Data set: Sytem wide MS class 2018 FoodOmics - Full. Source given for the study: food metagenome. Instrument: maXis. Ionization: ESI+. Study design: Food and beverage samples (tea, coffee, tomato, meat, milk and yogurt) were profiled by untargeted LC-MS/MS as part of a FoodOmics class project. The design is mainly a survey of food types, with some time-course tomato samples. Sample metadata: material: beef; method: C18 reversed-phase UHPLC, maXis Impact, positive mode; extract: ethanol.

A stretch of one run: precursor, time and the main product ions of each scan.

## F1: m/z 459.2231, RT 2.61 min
187.1438 100
136.0752 61
129.1016 22
169.1327 21
133.0620 21
110.0699 18
215.1395 17
86.0966 16
246.1455 14
142.1232 11
119.0480 9
137.0776 8
143.1147 8
200.1417 7
235.1433 7
310.1039 7
185.1666 7
188.1475 7

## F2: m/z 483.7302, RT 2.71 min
187.1073 100
142.0858 29
229.0937 24
310.1768 18
127.0859 15
188.1105 12
147.1132 12
130.0851 11
129.1021 9
425.2026 8
215.1042 8
169.0968 8
136.0769 8
172.0711 6
311.1772 6
283.1392 6
300.1714 6
141.1011 5

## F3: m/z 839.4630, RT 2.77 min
839.4634 100
315.2025 25
325.1880 19
639.3815 12
226.1541 9
525.2666 9
429.2424 9
316.2054 6
298.1426 6
211.1429 5
821.4520 4
326.1911 4
297.1911 4
640.3949 4
280.1290 4
183.1486 3
412.2210 3
526.2745 3

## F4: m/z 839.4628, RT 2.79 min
839.4620 100
315.2019 25
325.1860 17
639.3807 15
226.1558 13
525.2635 9
429.2452 6
218.1511 6
129.1027 5
411.2244 5
211.1451 5
640.3865 4
821.4564 4
822.4448 4
316.2067 4
298.1409 4
326.1880 3
170.0820 3

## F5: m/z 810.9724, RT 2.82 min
188.0916 100
170.0806 69
138.0544 41
218.0653 30
608.2296 26
128.0700 26
421.1453 24
126.0543 17
204.0870 16
168.0652 15
405.1499 13
146.0806 10
609.2325 9
189.0957 9
200.0571 8
171.0837 8
423.1597 7
422.1447 6

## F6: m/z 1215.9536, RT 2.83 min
188.0912 100
608.2301 95
170.0810 50
421.1454 42
405.1508 28
609.2339 24
218.0652 19
423.1595 19
204.0868 16
138.0549 12
189.0946 10
168.0646 9
128.0703 9
126.0546 7
422.1487 7
1028.3690 6
391.1722 6
795.3163 6

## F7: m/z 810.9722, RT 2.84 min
188.0914 100
170.0811 74
138.0547 47
608.2291 28
218.0656 26
128.0703 25
421.1450 22
126.0548 18
168.0651 18
204.0866 13
405.1499 13
189.0947 10
200.0548 9
146.0805 9
609.2329 8
236.0757 7
186.0761 6
171.0846 6

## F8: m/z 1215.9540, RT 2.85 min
188.0915 100
608.2294 84
170.0810 48
421.1459 41
405.1503 24
609.2338 21
218.0653 20
204.0865 18
423.1609 15
138.0540 13
128.0701 10
189.0940 9
168.0654 8
422.1503 7
811.3104 6
236.0768 5
387.1420 5
126.0547 5

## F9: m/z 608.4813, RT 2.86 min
138.0542 100
170.0807 93
188.0919 84
128.0712 45
126.0552 37
218.0652 31
168.0654 18
146.0817 16
200.0540 11
171.0836 9
421.1432 9
139.0570 9
96.0454 9
189.0931 8
405.1468 8
186.0760 7
110.0620 7
204.0894 6

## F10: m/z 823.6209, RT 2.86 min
188.0922 100
170.0804 62
138.0536 62
646.1767 25
128.0714 23
421.1441 20
168.0647 18
608.2296 18
200.0545 16
218.0644 16
204.0860 15
630.2151 14
146.0811 13
563.1420 12
405.1475 12
186.0770 11
126.0544 10
189.0954 10

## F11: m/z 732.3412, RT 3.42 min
330.1295 100
231.0615 49
407.2047 42
443.2132 27
302.1357 26
110.0711 25
292.1404 19
331.1324 19
253.1280 17
203.0654 15
732.3505 14
129.1012 14
636.2708 12
242.1510 12
521.2390 10
677.2980 10
267.1105 10
310.1480 9

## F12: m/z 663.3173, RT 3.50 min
628.3470 100
629.3503 34
175.1205 29
386.1706 24
202.0836 21
145.0617 21
285.1212 17
368.1590 13
361.1855 13
517.2115 10
303.1321 10
531.2926 9
185.0935 9
155.0820 9
630.3515 9
499.2007 8
611.3198 8
459.2234 7

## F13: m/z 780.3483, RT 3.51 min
288.1207 100
380.1483 69
251.1046 45
223.1102 40
493.2334 14
381.1501 12
289.1258 12
401.2050 12
213.0878 11
224.1131 8
780.3452 7
642.3685 6
185.0935 6
252.1042 6
494.2350 5
357.1820 5
136.0762 4
175.1178 4

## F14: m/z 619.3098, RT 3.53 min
288.1227 100
213.0895 30
173.1307 28
540.0135 24
201.1255 15
185.0948 14
129.1036 13
240.1375 13
289.1250 12
380.1494 12
477.9943 10
558.0244 9
223.1106 8
70.0674 8
251.1063 7
258.1485 7
545.2993 6
86.0981 6

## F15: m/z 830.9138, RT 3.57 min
138.0557 100
204.0876 98
226.1569 73
830.9159 58
168.0662 52
169.0993 44
126.0564 41
511.3277 32
240.1341 31
366.1429 31
339.2416 31
744.8662 27
186.0783 25
745.3704 21
331.2011 20
141.1043 20
337.1898 19
129.1021 18

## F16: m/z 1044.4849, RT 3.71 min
1044.4834 100
684.2842 71
797.3676 54
342.1302 31
798.3688 27
685.2862 23
898.4152 23
441.1975 22
585.2141 13
554.2814 13
899.4162 12
801.3983 10
666.2705 9
567.2039 9
457.1560 9
955.4374 7
799.3665 6
556.2255 6

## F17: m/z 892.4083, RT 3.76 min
229.0925 100
328.1610 72
628.3387 45
892.4089 19
329.1640 15
791.4047 14
629.3439 14
212.0660 14
184.0711 13
361.1811 11
175.1185 11
230.0936 10
459.2010 10
201.0983 9
300.1668 9
792.4059 8
311.1343 8
283.1402 5

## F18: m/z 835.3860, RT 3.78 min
186.1237 100
214.1178 75
628.3392 57
629.3415 23
791.4020 19
345.1631 19
175.1181 16
141.1020 15
835.3832 14
573.2895 12
361.1835 12
187.1284 11
169.0974 11
672.3546 9
792.4090 8
728.8380 8
215.1229 8
104.0526 7

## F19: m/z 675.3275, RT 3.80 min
120.0805 100
203.1023 95
191.1172 39
219.1123 26
350.1718 11
121.0842 9
204.1041 7
308.1727 7
192.1209 6
213.0863 5
276.1328 5
245.1264 5
70.0661 5
201.1217 5
359.1192 5
451.2115 4
391.1622 4
237.1356 4

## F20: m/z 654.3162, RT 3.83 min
580.7835 100
217.1333 70
581.2842 67
120.0806 50
310.1758 50
143.1178 46
244.1654 45
245.1288 36
213.0863 33
568.3448 32
493.2033 29
171.1121 28
147.1129 28
532.2577 27
325.1864 25
654.3163 25
337.1508 24
136.0749 22

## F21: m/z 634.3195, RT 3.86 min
183.1490 100
242.1135 68
327.2025 60
280.1281 20
355.1971 19
490.2663 19
325.1862 19
328.2061 14
240.1700 14
326.1716 13
155.0819 13
70.0660 13
184.1514 13
452.2159 13
211.1429 13
634.3221 12
263.1026 12
424.2198 12

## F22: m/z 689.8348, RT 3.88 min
580.7820 100
581.2830 65
310.1763 27
581.7863 20
120.0804 16
191.1170 16
147.1129 15
532.2571 15
136.0753 13
213.0862 12
310.1407 12
129.1023 12
219.1126 9
532.7547 8
637.2970 7
130.0860 6
311.1773 6
70.0672 5

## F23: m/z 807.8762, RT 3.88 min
251.1208 100
129.1016 49
347.1924 38
807.8757 36
279.1154 29
394.1427 26
120.0809 25
206.0994 21
494.2611 18
104.0525 17
276.1702 16
623.3044 15
751.3606 15
244.0931 15
252.1234 14
230.1125 13
623.2488 11
391.1609 10

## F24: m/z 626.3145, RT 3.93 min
229.1179 100
623.0322 92
201.1231 80
86.0971 69
182.0806 55
136.0752 54
297.1078 40
165.0547 30
342.2034 29
624.0327 25
183.1127 18
217.0815 18
312.1312 17
383.1680 15
251.1023 15
157.1331 14
230.1218 12
202.1272 12

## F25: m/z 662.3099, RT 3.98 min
143.1175 100
86.0972 43
171.1127 37
159.0920 24
637.2484 23
216.0974 18
522.2208 18
129.1024 17
258.1446 16
215.1377 15
187.1430 15
407.1955 15
284.1952 14
276.1554 13
147.1125 13
273.1335 13
417.1404 12
130.0642 11

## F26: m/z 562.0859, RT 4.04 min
226.1564 100
227.1035 100
129.1026 76
199.1082 67
316.1518 55
183.1501 47
70.0667 39
283.1729 37
331.6989 36
541.3011 28
169.0981 28
141.1031 26
496.7788 22
374.2459 21
211.1455 20
308.1976 19
468.2854 17
254.1507 17

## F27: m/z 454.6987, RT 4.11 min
120.0822 100
368.1253 77
110.0726 51
350.1133 19
369.1272 15
156.0787 12
134.0463 9
103.0553 8
201.1073 8
121.0856 8
340.1318 7
111.0779 6
257.1437 5
86.0975 5
116.0359 5
253.0957 5
281.0912 5
285.1383 4

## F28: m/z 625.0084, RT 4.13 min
622.0397 100
623.0418 18
540.0150 10
120.0825 5
477.9978 4
558.0271 4
393.9767 2
455.9960 2
476.0040 2

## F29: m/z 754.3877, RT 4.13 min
609.8134 100
610.3168 54
120.0824 42
310.1810 24
610.8152 20
136.0769 11
561.2855 11
290.1549 10
683.3518 9
147.1161 8
245.1300 7
561.7910 7
611.3185 7
217.0855 6
256.0963 6
143.0836 6
310.1444 6
213.0899 6

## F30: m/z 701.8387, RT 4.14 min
129.1048 100
375.2325 80
276.1766 66
522.3026 64
173.0593 61
302.1067 55
102.0578 40
136.0777 39
259.0970 37
86.0989 33
334.1472 33
120.0834 32
216.1035 32
319.1474 31
391.2088 31
127.0527 30
215.1431 29
197.1328 29

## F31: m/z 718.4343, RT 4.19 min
443.1721 100
425.1611 93
342.1210 53
538.2477 35
213.0757 33
185.0800 29
556.2586 25
187.1496 21
215.1447 15
444.1739 15
399.1436 15
398.1492 14
426.1634 14
102.0581 14
328.1602 13
528.2634 12
472.2887 12
415.1774 12

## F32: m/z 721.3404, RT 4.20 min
443.1704 100
425.1587 80
721.3422 55
342.1198 44
185.0787 37
538.2471 35
213.0753 27
444.1730 26
556.2592 25
426.1610 21
187.1481 20
215.1450 17
528.2602 17
310.1472 16
102.0566 15
399.1437 15
231.1032 13
227.1074 12

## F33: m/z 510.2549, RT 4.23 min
120.0828 100
110.0728 58
368.1251 46
453.2183 35
481.2134 30
86.0984 17
253.0970 13
350.1164 11
225.1030 9
281.1182 9
340.1328 9
121.0862 9
319.1471 8
178.1363 8
400.1700 7
454.2181 7
233.1702 7
156.0784 7

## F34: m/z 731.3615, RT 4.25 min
244.0971 100
216.1016 67
343.1666 42
403.2369 27
631.3524 21
199.0748 19
518.2647 17
229.1225 16
175.1219 15
344.1551 13
226.0860 12
201.1273 12
245.0929 11
102.0569 11
358.1662 10
360.1660 8
171.0788 8
326.1425 8

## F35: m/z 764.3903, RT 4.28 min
169.1361 100
326.1774 100
732.3652 97
642.3581 93
656.3391 75
603.3198 74
197.1318 70
642.8592 63
245.0811 60
656.8416 56
342.1364 39
423.1955 36
570.2504 35
633.3251 35
733.3698 35
439.2628 35
324.1254 34
764.3950 32

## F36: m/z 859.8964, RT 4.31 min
235.1482 100
263.1432 80
193.0844 58
334.1810 56
136.0779 48
683.8102 34
719.3304 31
719.8345 31
684.3140 21
720.3308 21
159.0794 19
244.1340 19
104.0541 18
264.1226 18
236.1495 16
244.0969 16
562.2976 16
447.2669 15

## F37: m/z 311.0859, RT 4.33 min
156.0792 100
108.0462 38
156.0138 35
311.0858 18
245.1073 11
154.0633 11
92.0513 9
173.0605 8
155.0705 8
218.0268 7
157.0819 6
141.0553 5
230.0827 4
127.0520 3
157.0507 3
109.0490 2
157.0169 2

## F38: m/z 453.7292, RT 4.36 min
110.0730 100
368.1265 69
120.0827 56
86.0983 32
253.0963 26
350.1143 21
166.0876 16
369.1280 16
225.1027 15
340.1303 12
156.0784 11
236.0711 9
178.1371 8
111.0773 8
285.1402 7
121.0856 7
322.1199 7
400.1682 7

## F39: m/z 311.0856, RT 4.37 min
156.0792 100
108.0480 32
156.0151 28
154.0640 17
245.1054 15
218.0257 12
311.0870 10
92.0512 10
157.0811 7
141.0583 5
173.0611 5

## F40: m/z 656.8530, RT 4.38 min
215.1425 100
129.1042 50
197.1316 49
120.0826 34
228.1020 28
86.0982 24
375.2317 19
225.1287 17
173.1319 17
201.1255 16
243.1388 15
129.0674 13
452.2180 12
216.1413 12
102.0573 11
263.1054 10
131.0845 10
170.1197 9

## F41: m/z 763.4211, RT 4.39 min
201.1263 100
229.1218 92
599.8283 74
600.3304 60
270.1140 44
355.2048 23
383.1982 23
600.8317 22
328.1909 21
319.1668 16
717.3909 13
649.3636 13
611.3121 12
482.2674 12
489.2770 12
230.1248 12
418.2373 10
649.8643 10

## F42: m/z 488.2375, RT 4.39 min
302.1542 100
170.0626 73
159.0940 62
130.0667 30
303.1574 25
188.0742 24
205.0992 22
239.1225 14
294.1302 14
488.2426 12
160.0963 10
132.0830 9
171.0643 9
256.1470 9
340.1339 7
70.0681 7
129.1049 7
443.2157 6

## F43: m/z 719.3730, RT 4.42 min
360.1606 100
120.0831 76
213.0895 59
473.2463 31
361.1646 30
719.3698 25
185.0957 17
588.2723 17
233.1695 17
445.2512 10
245.1312 9
196.0615 8
358.2179 8
342.1507 7
217.1345 7
121.0883 7
701.3613 6
474.2444 6

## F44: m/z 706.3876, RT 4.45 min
229.1209 100
201.1265 83
339.2455 54
129.1044 48
543.3369 38
333.1963 38
260.1416 29
213.0894 25
326.1742 19
183.1519 18
544.3381 17
230.1194 15
211.1506 15
342.2098 15
340.2477 13
215.1395 13
86.0986 13
316.1543 12

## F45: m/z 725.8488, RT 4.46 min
201.1262 100
229.1219 62
288.2089 44
270.1140 36
383.1988 28
617.3497 24
571.3309 21
617.6874 17
355.2043 16
482.2718 14
328.1936 12
129.1062 11
611.3094 10
710.3834 9
136.0774 9
230.1259 8
175.1199 7
618.0197 6

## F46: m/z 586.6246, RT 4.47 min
143.1197 100
156.0789 83
159.0941 74
86.0982 47
342.1613 37
129.1044 30
110.0729 27
130.0671 24
171.1148 21
240.1373 19
325.1341 18
216.1010 16
273.1386 16
144.1232 12
129.0679 12
187.1466 10
170.0630 10
160.0970 10

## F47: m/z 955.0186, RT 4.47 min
302.1393 100
229.1214 63
790.9244 52
791.4240 41
201.1261 38
328.1919 25
791.9243 20
270.1120 16
303.1432 14
383.1982 13
710.3801 13
169.0998 12
955.0176 12
482.2674 11
701.3615 10
611.3143 9
570.3331 8
400.2224 8

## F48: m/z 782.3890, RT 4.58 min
199.1823 100
227.1780 44
86.0976 36
129.1031 36
188.0720 29
159.0938 25
205.0989 23
240.1373 22
446.2820 16
782.3904 16
216.1011 15
328.2264 12
318.1863 11
355.1291 10
417.1458 10
200.1877 10
402.1824 8
669.3056 7

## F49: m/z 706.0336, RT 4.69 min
487.2566 100
342.1339 96
129.1031 88
625.0044 71
624.6697 70
625.3391 54
129.0670 52
244.0947 49
186.1255 42
199.1097 42
441.2047 40
227.1062 38
261.1590 36
488.2561 34
101.0728 33
625.6737 25
185.0952 24
663.0127 24

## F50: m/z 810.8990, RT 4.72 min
143.1187 100
188.0724 89
129.1028 84
171.1142 75
86.0978 72
205.0991 72
284.1992 61
240.1373 53
159.0934 48
446.2831 43
318.1839 40
213.1605 38
215.1413 37
385.2497 33
185.1675 32
216.0996 30
491.1483 27
417.1507 24

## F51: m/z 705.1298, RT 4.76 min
129.1034 100
487.2595 53
120.0823 46
342.1334 37
227.1043 26
473.7560 24
705.1240 20
474.2585 20
261.1586 18
186.1233 17
205.0975 15
644.8237 15
187.1071 14
84.0825 13
441.2017 13
644.3250 13
625.0035 12
412.2250 12

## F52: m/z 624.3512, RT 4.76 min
622.0355 100
540.0120 11
477.9938 4
558.0219 3
393.9752 2
475.9971 2

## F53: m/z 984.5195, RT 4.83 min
328.1896 100
984.5228 64
685.3459 36
229.1200 33
441.2764 30
570.3189 24
732.3641 24
603.3151 23
457.2342 22
342.2040 18
329.1932 17
358.1672 15
417.2486 13
413.2803 13
845.4484 13
958.5358 12
243.1367 11
686.3506 11

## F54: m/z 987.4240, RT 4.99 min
159.0923 100
253.1199 66
354.1682 54
130.0669 43
189.0877 42
540.2475 38
358.1623 37
166.0876 35
288.1350 26
360.1590 22
845.3754 20
641.3018 18
717.3000 17
260.1419 16
243.1324 15
602.2845 15
161.0925 15
861.3671 15

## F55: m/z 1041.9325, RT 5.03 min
342.2047 100
441.2732 80
798.4323 30
413.2781 29
603.3151 27
227.1749 25
732.3565 25
683.4028 24
328.1932 24
554.3615 22
199.1813 20
343.2084 19
442.2756 16
526.3608 14
845.4374 14
958.5325 12
187.1088 11
86.0979 10

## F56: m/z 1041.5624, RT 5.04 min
342.2031 100
441.2758 91
1041.5653 58
413.2773 37
328.1909 30
343.2094 24
798.4346 24
199.1825 23
227.1777 21
554.3595 21
86.0975 20
732.3612 20
683.4039 18
733.3662 17
845.4431 16
603.3145 15
215.1039 15
442.2788 14

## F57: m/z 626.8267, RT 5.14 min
624.0405 100
623.0374 37
387.2065 12
625.0336 11
542.0145 8
129.1057 8
375.2200 7
369.1936 6
541.0140 6
136.0774 5

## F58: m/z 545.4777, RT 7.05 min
184.0731 100
255.2316 33
237.2204 26
219.2107 22
104.1072 20
135.1158 8
146.9815 8
139.1107 8
125.0011 7
485.2654 6
339.2908 6
153.1267 6
181.1597 6
220.2148 6
258.1063 5
143.1050 5
528.3476 5
185.0792 5

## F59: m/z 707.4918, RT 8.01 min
707.4932 100
184.0733 6
531.2556 5

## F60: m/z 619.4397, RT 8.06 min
619.4396 100
540.0060 74
558.0147 24
477.9898 22
475.9948 17
455.9879 13
415.9702 9
393.9682 9
413.9741 8
541.0067 8
351.9578 7
331.9504 6
289.9464 5
457.9848 5
559.0153 4
353.9518 4
411.9867 3
478.9702 3

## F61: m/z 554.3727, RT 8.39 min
554.3734 100
340.3201 3
299.1952 3

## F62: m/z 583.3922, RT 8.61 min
583.3933 100

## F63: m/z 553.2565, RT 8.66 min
553.2592 100
551.6354 6
419.1847 5

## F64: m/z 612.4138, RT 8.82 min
612.4155 100
612.8358 2

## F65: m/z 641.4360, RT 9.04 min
641.4355 100

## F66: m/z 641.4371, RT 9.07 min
641.4348 100
641.9369 69

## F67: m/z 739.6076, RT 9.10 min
381.2984 100
184.0741 31
382.3031 24
383.3000 4
104.1079 3

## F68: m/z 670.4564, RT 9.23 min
670.4570 100
128.9562 3

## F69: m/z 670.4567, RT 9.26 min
670.4579 100

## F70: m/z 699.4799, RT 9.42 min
699.4783 100
184.0710 5

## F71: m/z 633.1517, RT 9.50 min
633.1519 100
329.2523 3

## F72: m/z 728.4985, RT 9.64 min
728.5014 100
184.0733 35
339.2913 10
307.2946 3

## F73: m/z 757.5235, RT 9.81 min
184.0735 100
757.5203 20
125.0013 3
185.0789 2

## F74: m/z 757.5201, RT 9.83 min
184.0742 100
757.5190 25
185.0764 5
